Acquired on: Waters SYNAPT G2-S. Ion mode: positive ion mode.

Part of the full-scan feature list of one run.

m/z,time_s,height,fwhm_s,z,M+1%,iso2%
335.168,214,3.8e2,10,-,-,-
187.127,214,2.1e2,33,-,-,-
314.965,214,2.0e2,8,-,-,-
188.907,214,1.8e2,55,-,-,-
370.902,215,5.5e2,27,-,-,-
295.058,215,2.6e2,20,-,-,-
234.947,215,2.5e2,11,-,-,-
300.925,215,2.3e2,31,-,-,-
422.886,215,1.9e2,10,-,-,-
319.932,215,1.9e2,17,-,-,-
195.955,216,3.3e2,23,-,-,-
311.882,216,2.6e2,10,-,-,-
346.936,216,1.9e2,16,-,-,-
314.926,216,1.9e2,8,-,-,-
251.918,216,1.7e2,12,-,-,-
236.988,217,9.5e2,26,-,-,-
488.270,217,8.5e2,4,-,-,-
218.939,217,8.1e2,11,-,-,-
268.913,217,5.7e2,20,-,-,-
258.964,217,4.5e2,22,-,-,-
368.237,217,3.5e2,50,-,-,-
296.918,217,3.5e2,38,-,-,-
212.965,217,2.5e2,12,-,-,-
350.884,217,2.4e2,20,-,-,-
251.959,217,2.3e2,24,-,-,-
384.926,217,2.0e2,14,-,-,-
286.927,217,2.0e2,9,-,-,-
304.917,218,1.9e2,8,-,-,-
198.957,219,1.8e2,21,-,-,-
250.912,220,4.5e2,8,-,-,-
310.922,220,2.5e2,15,-,-,-
401.241,220,2.4e2,8,-,-,-
114.972,220,2.3e2,57,-,-,-
364.870,220,2.2e2,8,-,-,-
286.933,220,2.1e2,14,-,-,-
260.963,220,1.8e2,10,-,-,-
239.958,221,7.6e2,130,-,-,-
179.065,221,2.9e2,24,-,-,-
575.812,221,2.3e2,19,-,-,-
332.909,221,2.3e2,21,-,-,-
352.956,221,1.7e2,28,-,-,-
345.930,221,1.7e2,29,-,-,-
181.986,222,7.3e2,91,-,-,-
368.241,222,3.4e2,8,-,-,-
244.947,222,2.8e2,29,-,-,-
432.850,222,2.4e2,19,-,-,-
242.950,222,1.7e2,17,-,-,-
206.953,222,1.6e2,42,-,-,-
166.972,223,4.2e2,24,-,-,-
414.842,223,3.1e2,3,-,-,-
377.901,223,3.0e2,25,-,-,-
318.902,223,2.2e2,15,-,-,-
117.936,223,2.2e2,15,-,-,-
358.928,223,2.0e2,16,-,-,-
422.882,223,1.7e2,12,-,-,-
318.865,223,1.6e2,31,-,-,-
550.344,224,2.2e2,18,-,-,-
322.888,224,2.1e2,28,-,-,-
360.891,224,1.9e2,28,-,-,-
268.921,225,5.4e2,9,-,-,-
182.984,225,2.7e2,41,-,-,-
332.914,225,2.2e2,12,-,-,-
282.940,225,1.9e2,17,-,-,-
265.929,225,1.6e2,12,-,-,-
284.937,226,3.5e2,32,-,-,-
248.933,226,2.4e2,6,-,-,-
230.957,226,2.1e2,40,-,-,-
269.949,228,3.9e2,20,1,25,-
354.876,228,3.2e2,17,-,-,-
240.926,228,2.5e2,24,-,-,-
198.943,228,1.7e2,18,-,-,-
284.932,229,2.7e2,29,-,-,-
205.920,229,2.7e2,11,-,-,-
226.939,229,2.7e2,13,-,-,-
178.957,229,2.6e2,14,-,-,-
413.266,229,2.6e2,25,-,-,-
229.142,229,2.5e2,17,-,-,-
396.266,229,2.3e2,12,-,-,-
280.913,229,2.1e2,14,-,-,-
206.006,229,1.7e2,34,-,-,-
572.293,230,4.2e2,8,-,-,-
212.920,230,2.5e2,36,-,-,-
215.126,230,2.0e2,52,-,-,-
209.939,230,1.8e2,12,-,-,-
268.954,231,6.2e2,19,-,-,-
233.003,231,2.9e2,11,-,-,-
234.912,231,2.8e2,18,-,-,-
272.888,231,2.2e2,28,-,-,-
259.964,231,1.9e2,8,-,-,-
175.936,231,1.7e2,8,-,-,-
284.894,232,3.2e2,8,-,-,-
251.914,232,2.4e2,24,-,-,-
506.320,232,2.4e2,12,-,-,-
342.894,232,1.8e2,10,-,-,-
359.884,233,3.4e2,11,-,-,-
268.949,233,3.3e2,44,-,-,-
248.939,233,2.2e2,24,-,-,-
141.984,233,2.0e2,4,-,-,-
235.002,233,2.0e2,6,-,-,-
129.015,233,1.9e2,29,-,-,-
396.869,233,1.8e2,7,-,-,-
195.954,234,3.9e2,4,-,-,-
258.963,234,3.5e2,14,-,-,-
290.925,234,2.1e2,6,-,-,-
297.145,234,2.1e2,16,-,-,-
575.812,234,2.0e2,12,-,-,-
292.924,234,1.9e2,10,-,-,-
380.951,234,1.8e2,10,-,-,-
372.905,234,1.7e2,21,-,-,-
182.962,234,1.6e2,10,-,-,-
145.032,235,1.2e3,20,-,-,-
414.849,235,2.6e2,13,-,-,-
395.879,235,2.3e2,45,-,-,-
354.870,235,2.2e2,7,-,-,-
210.989,235,2.1e2,7,-,-,-
401.236,235,1.8e2,10,-,-,-
492.817,235,1.6e2,8,-,-,-
137.988,236,9.2e2,142,-,-,-
171.150,236,6.3e2,47,-,-,-
268.914,236,5.5e2,5,-,-,-
159.005,236,3.9e2,8,-,-,-
308.910,236,3.0e2,25,-,-,-
223.965,236,2.5e2,9,-,-,-
423.221,236,2.4e2,27,-,-,-
244.952,236,2.4e2,11,-,-,-
346.906,236,2.0e2,26,-,-,-
252.948,236,1.8e2,7,-,-,-
314.899,236,1.7e2,9,-,-,-
346.940,236,1.6e2,7,-,-,-
318.930,237,5.5e2,56,-,-,-
208.916,237,3.4e2,23,-,-,-
139.964,237,2.6e2,5,-,-,-
283.887,237,2.1e2,45,-,-,-
286.957,237,1.9e2,9,-,-,-
467.247,237,1.9e2,42,-,-,-
402.875,237,1.8e2,12,-,-,-
174.128,237,1.7e2,18,-,-,-
145.037,238,5.2e2,43,-,-,-
163.041,238,4.9e2,8,-,-,-
246.937,238,4.3e2,5,-,-,-
426.906,238,2.6e2,15,-,-,-
242.949,238,2.1e2,5,-,-,-
177.009,239,3.6e2,9,-,-,-
150.113,239,2.2e2,13,-,-,-
172.977,239,2.0e2,34,-,-,-
178.971,239,1.8e2,19,-,-,-
228.933,239,1.8e2,11,-,-,-
310.920,239,1.7e2,5,-,-,-
219.925,240,2.5e2,16,-,-,-
311.883,240,2.4e2,6,-,-,-
422.879,240,2.4e2,11,-,-,-
162.950,240,1.9e2,9,-,-,-
439.863,241,3.2e2,8,-,-,-
190.933,241,2.8e2,20,-,-,-
182.981,241,2.6e2,9,-,-,-
318.895,241,2.3e2,25,-,-,-
234.946,241,2.2e2,8,-,-,-
301.920,241,1.7e2,16,-,-,-
215.991,241,1.7e2,10,-,-,-
400.917,242,2.7e2,9,-,-,-
329.928,242,1.7e2,12,-,-,-
199.181,244,3.2e2,19,-,-,-
328.879,244,3.1e2,17,-,-,-
230.891,244,2.4e2,22,-,-,-
414.838,244,2.1e2,14,-,-,-
322.909,244,1.9e2,6,-,-,-
178.960,244,1.8e2,13,-,-,-
110.009,245,6.7e2,143,-,-,-
168.957,245,4.3e2,20,-,-,-
340.926,245,4.1e2,32,-,-,-
439.868,245,2.5e2,25,-,-,-
137.964,245,2.4e2,27,-,-,-
392.873,245,2.3e2,14,-,-,-
363.862,245,2.1e2,5,-,-,-
416.867,245,2.1e2,7,-,-,-
102.998,245,2.1e2,17,-,-,-
218.927,245,1.7e2,12,-,-,-
369.882,245,1.6e2,10,-,-,-
359.891,246,6.3e2,28,-,-,-
268.952,246,4.6e2,8,-,-,-
205.908,246,2.3e2,19,-,-,-
399.856,246,2.2e2,6,-,-,-
356.880,246,2.2e2,26,3,66,-
425.932,246,2.0e2,10,-,-,-
132.966,246,2.0e2,48,-,-,-
258.926,246,1.9e2,30,-,-,-
177.158,246,1.9e2,21,-,-,-
299.924,247,7.7e2,136,-,-,-
284.936,247,2.8e2,18,-,-,-
430.888,247,2.5e2,9,-,-,-
379.900,247,2.0e2,8,-,-,-
104.071,247,1.7e2,10,-,-,-
314.903,247,1.6e2,11,-,-,-
192.940,248,5.2e2,16,-,-,-
268.911,248,3.3e2,15,-,-,-
273.168,248,3.0e2,10,-,-,-
322.886,248,2.7e2,43,-,-,-
177.959,248,2.1e2,11,-,-,-
377.888,248,2.0e2,12,-,-,-
330.932,248,1.8e2,21,-,-,-
